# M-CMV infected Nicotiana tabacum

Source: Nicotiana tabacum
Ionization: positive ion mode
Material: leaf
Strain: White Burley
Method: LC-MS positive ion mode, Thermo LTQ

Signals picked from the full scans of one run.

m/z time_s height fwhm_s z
625.5 305 3.9e4 3 -
945.9 305 3.8e4 5 1
940.4 305 3.2e4 4 -
366.3 305 1.8e4 10 -
865.7 305 1.7e4 6 -
659.4 306 3.4e4 4 -
986.8 306 1.8e4 2 -
501.9 306 1.8e4 2 -
765.5 306 1.8e4 3 -
380.6 306 1.5e4 2 -
359.4 306 6.9e4 3 -
350.2 306 6.1e4 2 -
381.4 306 4.9e4 2 -
945.5 306 2.5e4 7 -
685.2 306 2.4e4 6 -
470.4 306 2.4e4 3 -
567.6 306 2.1e4 9 1
616.4 306 1.8e4 3 -
403.4 306 1.8e4 12 -
463.1 306 1.8e4 4 -
877.8 306 1.8e4 4 -
379.5 306 1.7e4 7 -
911.8 306 1.6e4 3 1
449.6 306 1.5e4 4 -
721.8 306 1.5e4 4 -
247.3 306 1.4e4 3 -
352.2 307 7.7e4 3 -
715.6 307 5.2e4 3 1
355.4 307 4.7e4 2 -
710.1 307 4.4e4 2 -
669.3 307 2.3e4 3 -
354.5 307 2.2e4 4 -
423.4 307 2.2e4 5 -
575.4 307 1.9e4 5 -
610.1 307 1.8e4 11 -
614.4 307 3.8e4 2 1
254.1 307 3.2e4 2 -
435.6 307 2.1e4 3 -
685.6 307 2.0e4 6 -
723.5 307 1.8e4 3 -
